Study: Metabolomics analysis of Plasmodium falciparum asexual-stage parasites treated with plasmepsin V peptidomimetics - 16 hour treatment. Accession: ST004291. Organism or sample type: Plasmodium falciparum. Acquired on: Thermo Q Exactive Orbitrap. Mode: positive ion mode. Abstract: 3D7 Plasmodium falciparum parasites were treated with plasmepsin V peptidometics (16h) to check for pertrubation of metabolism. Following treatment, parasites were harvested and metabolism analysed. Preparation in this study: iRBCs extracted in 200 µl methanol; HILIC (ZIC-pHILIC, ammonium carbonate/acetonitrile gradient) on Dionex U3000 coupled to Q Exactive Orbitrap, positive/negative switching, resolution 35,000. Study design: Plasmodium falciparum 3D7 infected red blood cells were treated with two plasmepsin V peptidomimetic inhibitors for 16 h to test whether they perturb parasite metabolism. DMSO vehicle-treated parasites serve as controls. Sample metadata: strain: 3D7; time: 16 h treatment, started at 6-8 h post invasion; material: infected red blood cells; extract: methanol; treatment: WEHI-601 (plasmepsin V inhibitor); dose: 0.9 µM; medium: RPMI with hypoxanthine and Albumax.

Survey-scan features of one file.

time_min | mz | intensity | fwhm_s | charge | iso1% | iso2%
3.70 | 649.631 | 3.9e5 | 7 | - | - | -
3.70 | 584.525 | 2.7e5 | 8 | - | - | -
3.70 | 933.778 | 2.5e5 | 10 | - | - | -
3.70 | 681.478 | 2.2e5 | 5 | - | - | -
3.70 | 645.540 | 2.0e5 | 5 | - | - | -
3.70 | 656.523 | 2.0e5 | 5 | - | - | -
3.70 | 854.568 | 1.9e5 | 11 | - | - | -
3.70 | 626.570 | 1.7e5 | 5 | - | - | -
3.70 | 586.540 | 1.3e5 | 4 | - | - | -
3.70 | 87.287 | 1.1e5 | 4 | - | - | -
3.72 | 339.289 | 4.0e5 | 9 | - | - | -
3.72 | 562.349 | 3.9e5 | 7 | 1 | 37 | -
3.72 | 617.510 | 3.8e5 | 8 | - | - | -
3.72 | 546.356 | 3.6e5 | 8 | - | - | -
3.72 | 663.451 | 3.1e5 | 8 | - | - | -
3.72 | 87.063 | 2.8e5 | 5 | - | - | -
3.72 | 313.275 | 2.4e5 | 6 | - | - | -
3.72 | 643.526 | 2.3e5 | 8 | - | - | -
3.72 | 684.554 | 2.2e5 | 7 | - | - | -
3.73 | 748.521 | 4.0e5 | 18 | 1 | 68 | -
3.73 | 590.382 | 1.4e5 | 14 | - | - | -
3.73 | 641.510 | 1.1e5 | 6 | - | - | -
3.75 | 795.568 | 3.9e5 | 16 | - | - | -
3.76 | 90.178 | 3.3e5 | 7 | - | - | -
3.78 | 447.382 | 1.6e5 | 16 | - | - | -
3.78 | 276.727 | 1.5e5 | 8 | - | - | -
3.79 | 771.568 | 3.8e5 | 21 | - | - | -
3.79 | 89.730 | 1.3e5 | 16 | - | - | -
3.79 | 85.170 | 1.2e5 | 9 | - | - | -
3.79 | 86.839 | 1.1e5 | 13 | - | - | -
3.81 | 769.602 | 4.0e5 | 5 | - | - | -
3.81 | 89.954 | 3.6e5 | 10 | - | - | -
3.81 | 85.394 | 1.1e5 | 7 | - | - | -
3.82 | 92.957 | 1.6e5 | 15 | - | - | -
3.82 | 189.891 | 1.5e5 | 16 | - | - | -
3.84 | 190.144 | 3.7e5 | 25 | - | - | -
3.84 | 680.826 | 3.4e5 | 5 | - | - | -
3.84 | 90.290 | 2.4e5 | 16 | - | - | -
3.85 | 89.618 | 3.7e5 | 14 | - | - | -
3.85 | 87.846 | 1.3e5 | 14 | - | - | -
3.85 | 189.640 | 1.3e5 | 9 | - | - | -
3.87 | 777.560 | 4.1e5 | 21 | - | - | -
3.87 | 86.727 | 3.6e5 | 14 | - | - | -
3.87 | 144.982 | 1.4e5 | 9 | - | - | -
3.87 | 92.044 | 1.1e5 | 6 | - | - | -
3.88 | 90.409 | 3.6e5 | 5 | - | - | -
3.90 | 184.074 | 2.8e5 | 30 | - | - | -
3.90 | 86.066 | 1.3e5 | 16 | - | - | -
3.95 | 664.324 | 4.0e5 | 6 | - | - | -
3.95 | 737.578 | 3.7e5 | 10 | - | - | -
3.95 | 650.310 | 3.4e5 | 8 | - | - | -
3.96 | 690.879 | 2.8e5 | 6 | - | - | -
3.96 | 631.898 | 2.4e5 | 6 | - | - | -
3.99 | 754.026 | 3.7e5 | 10 | - | - | -
3.99 | 656.744 | 3.2e5 | 16 | - | - | -
4.01 | 631.843 | 3.9e5 | 5 | - | - | -
4.01 | 715.450 | 3.7e5 | 12 | - | - | -
4.01 | 769.479 | 3.1e5 | 7 | - | - | -
4.01 | 846.149 | 3.1e5 | 5 | - | - | -
4.01 | 641.740 | 3.1e5 | 9 | - | - | -
4.01 | 807.501 | 3.1e5 | 11 | - | - | -
4.02 | 729.902 | 3.9e5 | 6 | - | - | -
4.02 | 681.204 | 3.5e5 | 6 | - | - | -
4.02 | 807.633 | 3.1e5 | 8 | - | - | -
4.02 | 184.066 | 2.5e5 | 21 | - | - | -
4.04 | 624.213 | 4.2e5 | 9 | - | - | -
4.04 | 661.419 | 4.1e5 | 6 | - | - | -
4.04 | 654.610 | 3.5e5 | 13 | - | - | -
4.04 | 658.214 | 3.2e5 | 5 | - | - | -
4.04 | 749.469 | 3.0e5 | 6 | - | - | -
4.04 | 217.107 | 2.7e5 | 9 | - | - | -
4.05 | 675.925 | 4.2e5 | 21 | - | - | -
4.05 | 667.020 | 3.4e5 | 7 | - | - | -
4.05 | 783.496 | 2.9e5 | 16 | - | - | -
4.05 | 252.928 | 1.9e5 | 9 | - | - | -
4.07 | 698.038 | 3.9e5 | 12 | - | - | -
4.07 | 800.671 | 3.2e5 | 10 | - | - | -
4.07 | 824.262 | 2.9e5 | 8 | - | - | -
4.07 | 769.102 | 2.8e5 | 8 | - | - | -
4.08 | 758.916 | 4.2e5 | 9 | - | - | -
4.08 | 644.222 | 3.9e5 | 9 | - | - | -
4.08 | 774.482 | 2.4e5 | 16 | - | - | -
4.10 | 650.207 | 4.0e5 | 10 | - | - | -
4.10 | 618.991 | 3.8e5 | 10 | - | - | -
4.10 | 725.012 | 3.3e5 | 8 | - | - | -
4.10 | 684.521 | 2.9e5 | 9 | - | - | -
4.10 | 735.961 | 2.5e5 | 7 | - | - | -
4.11 | 656.311 | 4.2e5 | 6 | - | - | -
4.11 | 768.594 | 3.9e5 | 6 | - | - | -
4.11 | 720.118 | 3.8e5 | 10 | 3 | 133 | -
4.11 | 644.680 | 3.4e5 | 8 | - | - | -
4.11 | 730.458 | 3.4e5 | 8 | - | - | -
4.11 | 785.739 | 3.4e5 | 9 | - | - | -
4.11 | 730.334 | 3.3e5 | 8 | - | - | -
4.11 | 710.335 | 2.8e5 | 13 | - | - | -
4.11 | 757.617 | 2.5e5 | 16 | - | - | -
4.13 | 818.641 | 4.2e5 | 4 | - | - | -
4.13 | 714.779 | 4.1e5 | 10 | - | - | -
4.13 | 933.006 | 3.9e5 | 8 | - | - | -
4.13 | 666.421 | 3.9e5 | 9 | - | - | -
